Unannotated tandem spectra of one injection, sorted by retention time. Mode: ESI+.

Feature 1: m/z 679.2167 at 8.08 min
{"masses": [337.1039, 338.1041, 365.1332, 366.1371, 367.1392, 677.3158, 677.4162], "heights": [31, 8, 100, 29, 7, 3, 6]}

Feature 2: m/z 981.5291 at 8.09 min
{"masses": [111.0424, 201.1098, 255.1574, 401.2050, 441.2091, 509.3035, 563.3512, 641.3107, 642.3094, 695.3609, 709.4120, 711.3967, 763.4529, 841.4250], "heights": [39, 100, 36, 31, 43, 52, 42, 99, 37, 49, 59, 36, 62, 51]}

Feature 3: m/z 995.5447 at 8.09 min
{"masses": [101.0593, 129.0517, 153.0936, 215.1259, 369.2787, 601.2809, 655.3203, 656.3351, 723.3888, 764.4811, 924.5456, 990.6207, 991.6487, 993.6378], "heights": [52, 50, 54, 56, 54, 50, 58, 56, 79, 79, 67, 58, 100, 60]}

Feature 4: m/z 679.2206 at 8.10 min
{"masses": [105.0350, 249.1119, 249.2971, 275.2668, 337.1021, 338.1060, 351.2086, 365.1337, 366.1375, 367.1385, 379.2093, 385.2245, 525.1152, 677.4307], "heights": [4, 4, 4, 4, 55, 22, 4, 100, 37, 5, 4, 4, 5, 8]}

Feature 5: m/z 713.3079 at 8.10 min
{"masses": [111.0420, 149.0907, 177.0895, 189.0870, 337.1007, 338.1043, 365.1302, 378.1940, 379.1917, 437.2130, 444.2208, 507.3138, 549.8097, 663.4719], "heights": [31, 18, 100, 20, 57, 18, 23, 23, 27, 23, 20, 18, 18, 23]}

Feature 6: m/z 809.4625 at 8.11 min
{"masses": [143.0669, 193.1244, 274.1695, 301.2000, 384.1655, 430.2544, 469.2397, 470.2445, 509.3047, 519.3197, 577.3693, 723.4238, 724.4464, 805.5488], "heights": [62, 55, 62, 77, 77, 66, 92, 62, 81, 79, 100, 87, 60, 98]}

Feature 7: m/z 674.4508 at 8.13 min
{"masses": [213.1090, 227.1243, 228.1274, 337.1039, 365.1324, 383.2019, 401.2129, 469.3503, 483.3668, 484.3698, 639.4443, 640.4449, 671.3773, 672.3744], "heights": [27, 39, 18, 19, 51, 58, 67, 18, 27, 17, 43, 21, 79, 100]}

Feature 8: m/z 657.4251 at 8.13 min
{"masses": [125.0940, 213.1097, 227.1233, 313.2681, 383.2050, 384.2062, 401.2115, 402.2220, 469.3468, 470.3480, 483.3623, 507.4070, 639.4481, 640.4479], "heights": [16, 23, 25, 25, 72, 18, 100, 27, 43, 23, 26, 17, 55, 24]}

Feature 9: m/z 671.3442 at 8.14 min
{"masses": [123.0421, 177.0907, 213.1087, 227.1235, 228.1316, 327.2586, 378.2033, 383.2035, 401.2185, 469.3477, 483.3685, 639.4407, 640.4346, 658.4647], "heights": [21, 49, 56, 30, 37, 24, 31, 100, 82, 39, 23, 50, 25, 22]}

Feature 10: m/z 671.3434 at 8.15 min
{"masses": [105.0304, 107.0804, 153.0641, 157.0847, 165.0848, 177.0897, 210.1498, 221.1382, 372.2110, 589.9656, 639.4484, 662.9131, 668.5042, 669.4100], "heights": [58, 52, 37, 40, 35, 58, 40, 40, 35, 40, 100, 37, 62, 51]}

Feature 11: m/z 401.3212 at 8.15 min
{"masses": [93.0701, 95.0844, 105.0649, 157.0961, 163.1423, 183.1121, 199.0766, 291.2654, 292.2650, 303.2461, 346.2780, 384.3330, 399.2499, 399.3079], "heights": [25, 27, 33, 33, 25, 25, 35, 86, 54, 27, 25, 32, 75, 100]}

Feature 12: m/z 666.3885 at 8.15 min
{"masses": [105.0314, 107.0414, 127.1131, 177.0900, 325.1904, 327.2500, 365.1300, 377.1945, 378.1925, 403.3014, 456.2987, 527.3583, 528.3611, 664.4100], "heights": [33, 12, 12, 100, 12, 27, 17, 18, 13, 11, 12, 17, 13, 15]}

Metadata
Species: Homo sapiens
Mass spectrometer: maXis
Study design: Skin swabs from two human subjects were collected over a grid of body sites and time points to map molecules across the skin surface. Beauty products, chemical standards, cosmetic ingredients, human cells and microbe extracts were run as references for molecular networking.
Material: skin swab
Title: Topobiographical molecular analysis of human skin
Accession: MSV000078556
